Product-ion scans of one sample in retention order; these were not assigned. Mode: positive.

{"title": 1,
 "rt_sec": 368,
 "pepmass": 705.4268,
 "m_z": [89.0597, 124.0833, 133.0882, 134.0861, 145.0798, 147.0782, 177.1098, 189.0790, 197.0194, 202.1586, 219.1219, 221.1394, 222.1471, 247.2050, 258.1436, 315.1882, 320.1895, 337.1056, 364.1849, 365.1358, 366.1374, 407.2011, 443.3367, 595.2484, 663.7000, 687.3609, 694.4103, 694.4642, 694.9410, 695.4348, 702.4207, 702.8948, 702.9557, 703.1423, 703.4392, 705.4236],
 "rel_int": [6, 5, 17, 4, 3, 3, 7, 3, 3, 3, 3, 12, 3, 6, 3, 3, 5, 4, 3, 30, 3, 5, 3, 3, 3, 3, 5, 3, 3, 4, 4, 6, 44, 3, 26, 100]}

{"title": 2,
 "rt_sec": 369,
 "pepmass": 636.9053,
 "m_z": [85.0924, 89.0594, 127.1463, 133.0870, 144.0755, 147.0835, 155.0997, 166.0925, 175.0928, 177.1131, 199.1303, 221.1409, 230.1359, 247.2064, 253.1720, 257.1339, 265.1690, 312.2045, 335.2594, 337.1098, 407.1993, 495.2527, 524.3317, 596.9670, 628.3798, 628.9001, 633.4254, 634.1528, 634.4265, 634.9280, 636.9010],
 "rel_int": [14, 55, 13, 14, 21, 13, 11, 27, 19, 35, 16, 21, 11, 37, 11, 13, 25, 11, 12, 23, 16, 11, 11, 12, 12, 21, 11, 15, 13, 33, 100]}

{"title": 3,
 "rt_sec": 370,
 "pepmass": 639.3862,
 "m_z": [89.0606, 111.1190, 121.0638, 133.0818, 146.0938, 166.0948, 175.0951, 181.1705, 188.1023, 190.1205, 200.1048, 215.1154, 247.2047, 254.1422, 265.1643, 283.1722, 311.2017, 337.1141, 340.8638, 355.2113, 365.1326, 418.9469, 493.1212, 495.2573, 496.2287, 507.2765, 552.2456, 565.8210, 571.4789, 602.5531, 628.8948, 636.3876, 636.9068, 637.4102, 637.8704, 639.3854],
 "rel_int": [4, 2, 5, 2, 2, 3, 4, 3, 4, 3, 2, 2, 10, 4, 4, 2, 3, 3, 3, 2, 3, 2, 3, 2, 3, 3, 2, 2, 2, 3, 4, 4, 20, 14, 4, 100]}

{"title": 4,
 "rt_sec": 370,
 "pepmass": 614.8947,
 "m_z": [89.0577, 121.0636, 124.0835, 133.0450, 133.0872, 166.0971, 177.1154, 247.2032, 289.2535, 304.9312, 309.2007, 337.1048, 338.1083, 365.1321, 375.7326, 384.4027, 386.2328, 463.2568, 495.2634, 534.1424, 543.3124, 543.8043, 549.6435, 551.1235, 603.8943, 605.4219, 606.3858, 607.3892, 612.4712, 613.3359, 614.8977],
 "rel_int": [35, 9, 13, 6, 24, 8, 25, 13, 10, 6, 6, 100, 11, 6, 8, 8, 8, 8, 10, 7, 9, 7, 6, 6, 8, 8, 12, 6, 8, 8, 41]}

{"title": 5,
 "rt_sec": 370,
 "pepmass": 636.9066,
 "m_z": [89.0636, 121.0662, 124.0810, 133.0855, 144.0669, 148.0825, 164.9330, 177.1115, 177.1727, 178.1117, 184.1060, 221.1411, 223.0962, 232.1335, 245.0662, 247.2031, 258.2984, 288.1407, 291.2240, 303.1511, 337.1042, 365.1451, 395.2188, 397.2594, 419.2952, 447.9340, 451.3270, 455.3790, 565.8183, 617.2043, 628.3972, 628.8941, 629.3969, 634.4240, 634.9285, 636.9044],
 "rel_int": [25, 12, 12, 68, 13, 12, 19, 50, 16, 20, 17, 16, 12, 12, 12, 14, 18, 14, 19, 18, 37, 29, 20, 15, 14, 14, 12, 14, 12, 17, 24, 25, 15, 26, 33, 100]}

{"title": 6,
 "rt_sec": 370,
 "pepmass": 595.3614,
 "m_z": [87.0429, 89.0573, 121.0627, 127.1500, 133.0898, 144.0723, 155.0995, 163.0744, 163.1117, 175.0928, 177.1139, 210.1209, 211.1142, 221.1382, 247.1473, 247.2026, 261.1441, 265.1638, 291.2293, 297.1779, 320.1908, 342.6993, 355.2284, 419.2268, 421.2631, 478.8879, 500.2837, 521.2931, 533.3126, 538.1297, 584.3711, 585.3779, 592.3513, 592.8837, 593.3833, 595.3568],
 "rel_int": [3, 9, 5, 5, 9, 4, 3, 5, 4, 4, 14, 3, 3, 4, 3, 8, 3, 6, 6, 5, 3, 4, 7, 4, 4, 3, 5, 3, 5, 3, 7, 9, 6, 17, 17, 100]}

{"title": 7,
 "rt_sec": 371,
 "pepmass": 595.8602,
 "m_z": [89.0614, 107.0669, 133.0864, 137.0924, 147.0799, 155.0976, 162.0210, 165.0968, 166.0952, 169.0969, 173.0812, 210.1155, 221.1432, 227.1261, 240.1073, 261.0244, 265.1664, 270.1488, 291.2338, 298.0815, 347.1657, 371.2712, 416.7731, 419.2246, 425.2471, 428.7655, 522.3250, 530.3403, 584.6160, 584.8812, 592.3493, 592.3917, 592.8728, 593.3268, 593.3842, 595.8546],
 "rel_int": [14, 6, 16, 7, 10, 6, 6, 9, 15, 9, 6, 12, 8, 7, 7, 8, 7, 6, 12, 7, 7, 6, 6, 7, 6, 7, 7, 9, 9, 19, 8, 7, 31, 15, 14, 100]}

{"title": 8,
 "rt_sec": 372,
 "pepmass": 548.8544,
 "m_z": [83.0864, 89.0404, 89.0582, 119.0859, 133.0880, 149.0603, 165.0904, 166.0781, 185.0066, 185.0746, 221.1453, 224.9814, 229.0796, 232.1377, 237.1124, 273.2334, 277.1632, 309.1671, 337.1080, 338.0979, 352.0186, 365.0287, 367.1564, 391.1927, 417.1238, 451.3684, 452.0421, 469.0570, 470.0575, 508.4117, 516.4882, 525.2844, 538.8559, 540.8491, 546.1571, 548.8601],
 "rel_int": [20, 23, 39, 20, 31, 44, 27, 26, 19, 19, 35, 20, 24, 24, 22, 24, 27, 26, 100, 24, 21, 26, 19, 29, 28, 24, 21, 65, 21, 27, 24, 31, 31, 52, 22, 33]}

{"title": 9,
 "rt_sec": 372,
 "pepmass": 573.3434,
 "m_z": [80.0549, 89.0633, 101.1005, 133.0863, 161.0249, 164.9297, 177.1125, 180.9010, 188.0992, 221.1415, 261.1144, 265.1626, 273.2154, 291.2388, 331.1734, 337.1015, 348.1058, 365.1362, 371.2338, 378.7791, 397.2257, 408.2420, 415.2305, 441.7285, 451.2510, 479.0862, 495.2573, 499.2807, 499.7664, 541.3247, 553.4142, 562.0801, 562.8472, 563.3498, 570.8657, 573.3448],
 "rel_int": [5, 11, 7, 8, 4, 5, 5, 5, 5, 8, 5, 6, 8, 5, 5, 20, 5, 7, 5, 6, 5, 4, 5, 4, 5, 5, 5, 18, 5, 6, 6, 8, 9, 6, 24, 100]}

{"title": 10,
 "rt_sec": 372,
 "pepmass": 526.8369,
 "m_z": [89.0563, 107.0676, 121.0619, 128.0374, 133.0856, 142.1164, 148.1162, 149.1365, 155.0667, 166.0960, 208.9847, 210.1162, 211.1277, 234.0801, 241.1448, 254.1359, 265.1679, 288.8296, 294.2263, 311.1887, 333.7163, 377.2339, 387.1864, 424.7646, 444.7734, 450.1651, 451.2263, 452.7763, 476.9857, 481.1102, 512.5081, 516.3497, 518.2867, 518.3514, 518.8330, 524.3995],
 "rel_int": [35, 37, 31, 40, 32, 35, 41, 41, 31, 100, 36, 46, 31, 35, 31, 54, 31, 41, 31, 31, 50, 31, 31, 35, 59, 35, 32, 76, 44, 41, 31, 47, 37, 47, 35, 51]}

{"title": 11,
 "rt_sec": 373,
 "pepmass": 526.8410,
 "m_z": [117.0904, 127.1474, 134.0901, 147.0802, 149.1329, 177.0580, 177.1112, 192.1806, 199.0937, 209.0356, 210.1048, 232.1294, 233.0651, 269.9511, 277.2206, 281.9074, 283.2706, 284.3192, 311.2053, 315.8315, 332.1737, 341.3134, 347.1781, 350.8846, 362.2375, 366.6934, 376.2379, 407.2268, 414.8217, 462.9793, 463.2802, 471.3278, 511.4390, 518.3309, 518.8190, 519.3339],
 "rel_int": [55, 60, 60, 64, 49, 45, 89, 51, 100, 45, 60, 57, 51, 53, 64, 47, 49, 60, 64, 45, 70, 79, 45, 55, 47, 55, 60, 62, 87, 47, 51, 74, 47, 45, 74, 87]}

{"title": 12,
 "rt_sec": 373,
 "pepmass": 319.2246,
 "m_z": [115.0728, 117.0969, 149.0605, 152.0649, 185.1591, 203.1783, 235.2419, 250.9502, 252.9143, 263.0819, 264.2419, 270.9289, 289.0965, 289.1270, 289.9185, 290.8701, 296.1515, 305.9567, 306.0616, 308.8760, 317.0955, 317.2084, 319.2246],
 "rel_int": [3, 3, 8, 5, 3, 4, 4, 3, 3, 4, 2, 4, 3, 2, 4, 3, 3, 3, 3, 3, 4, 8, 100]}

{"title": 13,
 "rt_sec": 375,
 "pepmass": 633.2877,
 "m_z": [127.1448, 164.9181, 174.1372, 175.0990, 198.9004, 199.0312, 200.9800, 247.2070, 280.1018, 330.8590, 337.1027, 337.7445, 338.1061, 343.8560, 357.2006, 372.2124, 379.2667, 415.3595, 423.0009, 437.2068, 448.9626, 465.9452, 467.0340, 535.1450, 539.2784, 564.9695, 573.2739, 573.4041, 583.3078, 602.8325, 610.0098, 624.7853, 629.7057, 629.8611, 630.3853, 630.4337],
 "rel_int": [6, 5, 7, 6, 4, 4, 5, 5, 4, 5, 100, 4, 19, 4, 5, 4, 4, 6, 4, 6, 4, 5, 5, 4, 4, 7, 4, 4, 4, 4, 4, 5, 6, 10, 13, 4]}

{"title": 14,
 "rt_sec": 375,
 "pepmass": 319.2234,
 "m_z": [135.1197, 149.0592, 150.9582, 151.1058, 165.0946, 174.9850, 175.0357, 215.0225, 216.9872, 243.0432, 251.8855, 270.9266, 279.7400, 317.1134, 317.2039, 319.2231],
 "rel_int": [4, 3, 3, 4, 2, 3, 4, 3, 2, 3, 4, 3, 3, 3, 5, 100]}

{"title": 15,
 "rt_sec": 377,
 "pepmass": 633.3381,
 "m_z": [85.1017, 167.1034, 177.1215, 184.0766, 199.0069, 225.1835, 259.1664, 276.1577, 307.1987, 319.2263, 320.9016, 321.7883, 330.8794, 337.1064, 337.3690, 338.1066, 339.0275, 339.1054, 363.7791, 367.0268, 371.1172, 400.3043, 426.2506, 444.8224, 462.2762, 533.1393, 535.2499, 559.5186, 601.1976, 617.4661, 618.4293, 624.8870, 628.8781, 629.9160, 630.3690, 631.4067],
 "rel_int": [4, 4, 7, 4, 4, 4, 6, 4, 6, 10, 7, 7, 4, 100, 5, 23, 4, 4, 5, 7, 4, 5, 4, 4, 6, 4, 4, 5, 4, 8, 6, 6, 4, 5, 7, 8]}

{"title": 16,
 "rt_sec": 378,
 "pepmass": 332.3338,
 "m_z": [105.0339, 119.0842, 133.1052, 149.0599, 150.0600, 151.0691, 153.9176, 165.0627, 182.9987, 186.8596, 200.1045, 207.1159, 233.0804, 240.2652, 241.2680, 242.2699, 250.1096, 250.8778, 266.8937, 267.1624, 269.2273, 289.9153, 312.3248, 329.1092, 332.3319],
 "rel_int": [6, 2, 3, 100, 6, 3, 4, 3, 3, 2, 2, 2, 3, 14, 3, 3, 2, 2, 2, 3, 3, 2, 3, 2, 68]}

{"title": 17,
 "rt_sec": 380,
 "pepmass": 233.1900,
 "m_z": [105.0340, 133.1006, 151.9758, 169.9908, 202.1370, 209.9452, 211.9279, 215.0155, 217.1574, 217.9400, 233.1918],
 "rel_int": [10, 4, 11, 4, 7, 4, 7, 5, 19, 6, 100]}

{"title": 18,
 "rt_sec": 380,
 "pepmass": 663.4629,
 "m_z": [89.0609, 124.9995, 161.0547, 181.0932, 183.1006, 184.0722, 185.0308, 189.1089, 199.1243, 206.9166, 285.1376, 309.0672, 311.2886, 319.2389, 326.9425, 332.0902, 332.2738, 334.1571, 337.1031, 338.0947, 365.1370, 366.1396, 495.9781, 497.3745, 502.3615, 502.3836, 517.3474, 569.0325, 608.0579, 614.0851, 626.0521, 655.9616, 661.3851, 661.4629, 661.9349, 663.4652],
 "rel_int": [4, 4, 4, 5, 3, 15, 4, 3, 4, 3, 4, 3, 3, 4, 3, 3, 3, 3, 6, 4, 7, 7, 4, 4, 3, 4, 5, 3, 4, 4, 4, 7, 6, 11, 5, 100]}

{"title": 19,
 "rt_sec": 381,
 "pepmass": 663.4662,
 "m_z": [118.1449, 142.9461, 182.0690, 184.0751, 189.1057, 193.1405, 196.0078, 196.1262, 196.9906, 210.1164, 227.1311, 229.1253, 267.0492, 267.1699, 306.8360, 319.2318, 338.1140, 347.0188, 353.0690, 365.1350, 366.1509, 369.2303, 378.2165, 379.1691, 387.1968, 391.1909, 503.3751, 513.8087, 561.0439, 586.3239, 629.8989, 655.4333, 657.9407, 661.4043, 661.4429, 663.4649],
 "rel_int": [3, 2, 2, 14, 3, 2, 2, 2, 3, 2, 2, 2, 2, 2, 3, 2, 4, 2, 4, 12, 2, 2, 2, 2, 2, 5, 3, 3, 3, 3, 3, 2, 3, 7, 11, 100]}

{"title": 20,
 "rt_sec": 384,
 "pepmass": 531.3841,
 "m_z": [89.0586, 90.9756, 133.0813, 136.9193, 154.9476, 158.1460, 177.1134, 188.1005, 199.1006, 205.0141, 213.1184, 216.1722, 247.0722, 276.1404, 288.8029, 301.0713, 308.2315, 308.8707, 329.2010, 349.1821, 351.8819, 379.0978, 380.2325, 387.4516, 390.3047, 412.2936, 431.2608, 459.0236, 463.2617, 483.1244, 493.1712, 511.4146, 520.3887, 529.3156, 529.3756, 531.3848],
 "rel_int": [2, 2, 2, 2, 2, 2, 2, 3, 4, 2, 3, 2, 2, 2, 2, 2, 2, 2, 2, 2, 2, 2, 3, 2, 2, 2, 2, 2, 2, 2, 2, 2, 3, 4, 26, 100]}

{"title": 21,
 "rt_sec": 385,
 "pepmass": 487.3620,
 "m_z": [83.0874, 89.0598, 114.0635, 117.0795, 141.1682, 142.9478, 144.0778, 165.0610, 166.0917, 177.1104, 183.2131, 205.1194, 210.1098, 213.2299, 215.1292, 216.8900, 217.8977, 221.1513, 243.1343, 305.3332, 338.9264, 349.0240, 365.1048, 365.1445, 366.1296, 373.6906, 374.7657, 375.7791, 386.1812, 388.1926, 393.2600, 465.1588, 485.1386, 485.3019, 485.3435, 487.3611],
 "rel_int": [1, 4, 1, 3, 2, 2, 1, 1, 2, 1, 1, 1, 2, 2, 1, 1, 1, 2, 2, 1, 1, 1, 2, 1, 1, 1, 1, 1, 1, 1, 1, 2, 1, 4, 13, 100]}

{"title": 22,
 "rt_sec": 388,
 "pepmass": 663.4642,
 "m_z": [142.0855, 143.1009, 149.0678, 178.1178, 184.0743, 301.1782, 312.1434, 350.9011, 365.1306, 366.0519, 384.1805, 394.2937, 440.3194, 443.3700, 467.0189, 482.3775, 493.4195, 503.1494, 582.6845, 625.2863, 639.3580, 660.5134, 661.4391, 661.5722, 663.4653],
 "rel_int": [1, 1, 1, 1, 1, 1, 1, 1, 1, 1, 1, 1, 1, 1, 1, 2, 1, 1, 1, 1, 1, 1, 1, 1, 100]}

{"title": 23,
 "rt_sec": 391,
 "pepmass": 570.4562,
 "m_z": [85.1024, 89.0604, 90.0622, 113.1296, 117.0942, 127.1468, 133.0856, 177.1085, 183.0338, 221.1357, 222.1489, 227.2330, 239.1463, 271.2643, 272.2637, 283.1646, 315.2904, 333.9404, 346.2555, 371.2235, 393.1736, 393.2097, 403.3453, 417.2115, 421.3491, 488.8388, 509.4130, 510.1498, 510.4501, 529.1276, 553.4343, 554.4357, 555.4526, 560.3683, 568.8132, 570.4564],
 "rel_int": [8, 9, 3, 5, 3, 5, 16, 12, 3, 3, 6, 4, 6, 3, 3, 3, 5, 4, 4, 6, 4, 3, 3, 4, 3, 3, 4, 4, 3, 3, 51, 18, 5, 3, 3, 100]}

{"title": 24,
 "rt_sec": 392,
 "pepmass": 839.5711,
 "m_z": [89.0615, 92.0697, 133.0844, 227.2439, 408.2380, 501.2613, 661.3418, 766.8751, 835.6188, 836.6277, 837.2502, 837.6294, 839.5712],
 "rel_int": [1, 1, 2, 1, 1, 1, 1, 1, 3, 2, 1, 1, 100]}

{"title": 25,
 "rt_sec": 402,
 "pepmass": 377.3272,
 "m_z": [85.1020, 86.1047, 89.0605, 90.0627, 91.0769, 107.0705, 113.1224, 118.9208, 133.0873, 134.0870, 141.1561, 162.0080, 177.1101, 178.9983, 183.2098, 195.1224, 196.1143, 196.1333, 227.2081, 232.0562, 271.2656, 273.2417, 296.8692, 337.0182, 365.0613, 377.3317],
 "rel_int": [21, 7, 46, 11, 3, 15, 6, 5, 41, 5, 4, 5, 7, 3, 12, 100, 6, 6, 3, 6, 6, 3, 5, 4, 4, 87]}

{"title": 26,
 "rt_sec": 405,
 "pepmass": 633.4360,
 "m_z": [85.1013, 89.0606, 109.1022, 124.9332, 131.0842, 135.1199, 169.0188, 173.1399, 203.0486, 233.0670, 264.2729, 275.1275, 337.1077, 338.1085, 353.1915, 353.3313, 365.1271, 412.3513, 413.3745, 417.2295, 450.3971, 470.8056, 472.4198, 490.8393, 532.3217, 533.3359, 561.9218, 575.4174, 592.3681, 612.9858, 626.3484, 627.2543, 627.3004, 630.9239, 631.4014, 633.4440],
 "rel_int": [6, 6, 4, 6, 4, 4, 4, 6, 8, 5, 6, 5, 5, 7, 5, 4, 4, 4, 5, 5, 6, 4, 6, 4, 6, 4, 6, 10, 6, 6, 4, 4, 5, 4, 14, 100]}

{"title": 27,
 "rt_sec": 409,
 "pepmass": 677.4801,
 "m_z": [97.0662, 104.1059, 124.9365, 142.9514, 145.0762, 163.1514, 200.9987, 313.2177, 336.1842, 337.1050, 338.0797, 338.1101, 339.1115, 341.0492, 350.8880, 359.2142, 365.1369, 366.1355, 370.2258, 372.2862, 421.2080, 469.0703, 495.3647, 500.1009, 577.0513, 673.5265, 674.4329, 674.6818, 675.4950, 677.4834],
 "rel_int": [3, 2, 2, 3, 2, 2, 2, 2, 2, 69, 5, 7, 4, 2, 3, 2, 100, 15, 2, 2, 2, 3, 3, 2, 3, 5, 2, 3, 2, 50]}

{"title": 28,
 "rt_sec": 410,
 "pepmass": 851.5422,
 "m_z": [87.0438, 95.0854, 99.0793, 237.1283, 254.8282, 255.1122, 262.9040, 282.8626, 284.8625, 286.9711, 324.2042, 337.1071, 353.1754, 368.9821, 404.8497, 456.9760, 492.9383, 539.2354, 574.1031, 625.4339, 634.1471, 649.4816, 769.4980, 771.3422, 805.4960, 806.5174, 807.9919, 809.0138, 826.9641, 847.5786, 848.3796, 848.6337, 849.4305, 849.4994, 849.5951, 851.5338],
 "rel_int": [5, 4, 6, 4, 6, 4, 4, 4, 5, 4, 4, 5, 4, 5, 4, 4, 4, 4, 5, 4, 6, 6, 6, 4, 7, 6, 8, 9, 4, 6, 4, 11, 5, 9, 7, 100]}

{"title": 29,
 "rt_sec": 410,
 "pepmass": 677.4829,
 "m_z": [337.1041, 338.1046, 362.0319, 365.1382, 366.1377, 677.4871],
 "rel_int": [37, 6, 2, 100, 13, 43]}

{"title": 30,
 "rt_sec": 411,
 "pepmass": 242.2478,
 "m_z": [85.0958, 98.0703, 99.1150, 142.9497, 144.9443, 195.9721, 242.2493],
 "rel_int": [4, 2, 3, 9, 3, 2, 100]}

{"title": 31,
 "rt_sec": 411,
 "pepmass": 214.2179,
 "m_z": [77.0379, 91.0549, 97.1012, 129.0863, 159.1178, 195.1405, 210.9262, 214.2161],
 "rel_int": [7, 6, 5, 5, 5, 6, 6, 100]}

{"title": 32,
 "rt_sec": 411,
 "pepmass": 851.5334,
 "m_z": [164.9265, 177.1140, 246.1993, 265.1693, 337.0871, 337.9516, 353.3016, 364.1143, 429.2762, 451.8543, 484.2526, 537.5441, 543.9611, 545.4738, 591.3448, 635.5220, 660.7989, 728.5461, 729.4520, 797.2894, 805.5244, 805.8608, 806.5416, 808.1389, 808.5420, 815.5261, 818.5992, 847.5353, 847.5865, 848.4111, 848.5851, 848.6414, 849.4709, 849.5645, 849.6454, 851.5333],
 "rel_int": [3, 7, 4, 3, 3, 4, 3, 4, 4, 5, 4, 4, 4, 4, 4, 3, 4, 3, 4, 3, 8, 5, 4, 4, 5, 4, 5, 6, 5, 5, 6, 15, 4, 6, 6, 100]}

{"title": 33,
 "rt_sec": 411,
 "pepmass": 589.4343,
 "m_z": [130.0752, 142.9455, 180.1350, 231.0320, 239.0723, 262.9057, 269.1955, 287.2291, 289.2149, 293.1726, 316.2424, 319.3586, 330.0679, 338.1130, 340.9815, 359.3842, 393.0232, 409.3315, 413.3786, 429.0360, 530.3464, 532.3832, 542.9948, 546.9577, 573.4517, 586.4616, 587.4069],
 "rel_int": [59, 47, 39, 35, 51, 35, 49, 35, 57, 37, 39, 51, 43, 43, 39, 33, 49, 39, 53, 31, 61, 35, 45, 47, 43, 69, 100]}

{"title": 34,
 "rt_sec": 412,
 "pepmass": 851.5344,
 "m_z": [89.0579, 123.0817, 127.0161, 199.0915, 236.9570, 262.1678, 288.1909, 302.0404, 303.1474, 303.1889, 320.1255, 368.2070, 397.1644, 418.6814, 420.2498, 431.9587, 463.3154, 497.2857, 520.7883, 590.5152, 649.4742, 693.7659, 708.7961, 751.5204, 760.5403, 765.7155, 766.3201, 800.5672, 805.5283, 806.5374, 808.0155, 848.5839, 849.4579, 849.6576, 849.7391, 851.5375],
 "rel_int": [6, 4, 5, 4, 6, 5, 4, 4, 5, 7, 5, 4, 5, 3, 3, 4, 5, 5, 4, 5, 5, 4, 4, 4, 4, 4, 4, 6, 14, 6, 11, 8, 4, 4, 4, 100]}

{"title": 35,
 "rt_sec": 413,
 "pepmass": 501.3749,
 "m_z": [101.0578, 121.8619, 131.0718, 133.0813, 142.9480, 155.9962, 203.1267, 245.1512, 259.1251, 267.2180, 334.2852, 365.1317, 459.0318, 475.1863, 481.4217, 498.3501, 499.3766, 501.3726],
 "rel_int": [7, 8, 7, 5, 12, 6, 6, 9, 7, 8, 5, 5, 4, 4, 4, 6, 28, 100]}

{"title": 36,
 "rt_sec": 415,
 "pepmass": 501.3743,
 "m_z": [89.0641, 181.1152, 188.9786, 197.0537, 231.9467, 233.1727, 241.1210, 247.0932, 250.9320, 271.1588, 365.1398, 387.2649, 405.1856, 406.8173, 421.1774, 437.2362, 445.1463, 461.0760, 481.4012, 487.3979, 498.3131, 499.0633, 499.1262, 499.4020, 501.3770],
 "rel_int": [5, 4, 3, 3, 5, 3, 3, 3, 4, 5, 3, 3, 3, 5, 3, 3, 5, 3, 3, 7, 3, 3, 3, 6, 100]}

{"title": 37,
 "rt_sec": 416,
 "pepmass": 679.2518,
 "m_z": [243.0965, 245.1295, 329.7625, 337.1044, 338.1062, 339.1088, 364.8800, 365.1373, 366.1380, 380.8510, 444.4175, 677.4837],
 "rel_int": [2, 2, 3, 43, 10, 2, 2, 100, 16, 3, 3, 55]}

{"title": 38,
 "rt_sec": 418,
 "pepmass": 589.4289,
 "m_z": [83.0823, 121.0645, 123.1152, 185.9950, 213.9534, 217.1393, 233.0914, 337.0035, 337.0986, 385.3320, 409.3417, 410.3499, 411.3548, 412.3499, 415.3574, 416.3556, 421.1521, 427.3635, 429.3747, 439.2994, 441.2440, 445.9136, 490.1677, 493.3054, 505.0776, 524.3586, 527.1609, 532.8029, 536.4376, 537.2172, 542.8538, 545.4227, 555.4598, 587.4047, 587.4636, 589.4291],
 "rel_int": [3, 3, 2, 2, 2, 2, 3, 3, 11, 2, 5, 2, 4, 2, 3, 2, 3, 3, 2, 2, 2, 2, 2, 2, 2, 3, 2, 2, 2, 2, 3, 2, 2, 3, 2, 100]}

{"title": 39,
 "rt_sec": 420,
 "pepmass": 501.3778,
 "m_z": [95.0827, 121.0286, 141.1031, 142.9513, 154.9202, 164.9281, 194.1324, 287.0952, 300.9112, 308.8816, 311.1364, 325.0497, 325.8930, 333.0505, 392.9384, 395.2278, 409.3360, 442.0840, 445.1546, 458.2736, 482.7617, 483.3465, 498.4359, 499.3755, 501.3731],
 "rel_int": [2, 3, 2, 3, 3, 5, 3, 2, 4, 3, 2, 6, 2, 3, 2, 3, 2, 2, 4, 2, 2, 5, 2, 19, 100]}

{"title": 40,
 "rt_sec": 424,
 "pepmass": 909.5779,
 "m_z": [87.0452, 177.1114, 186.9096, 191.0721, 203.1271, 205.1336, 255.0260, 284.8941, 300.8517, 337.1066, 349.2151, 377.9853, 386.1622, 399.2263, 403.1801, 408.8276, 519.3251, 577.3030, 602.9819, 633.3906, 680.3564, 687.2314, 717.3694, 735.3676, 736.3741, 813.3266, 863.5732, 864.5517, 902.4992, 905.5131, 905.6002, 905.8809, 906.4924, 906.6485, 907.3881, 909.5798],
 "rel_int": [3, 2, 2, 2, 4, 3, 2, 3, 3, 3, 2, 2, 2, 3, 2, 2, 2, 2, 2, 2, 2, 2, 2, 2, 2, 2, 8, 5, 4, 2, 8, 3, 3, 4, 3, 100]}

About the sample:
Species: Homo sapiens
Acquired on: maXis
Study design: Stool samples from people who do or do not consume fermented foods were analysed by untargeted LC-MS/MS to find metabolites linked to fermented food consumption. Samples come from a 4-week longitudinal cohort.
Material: feces
Project: Danone fermentation study
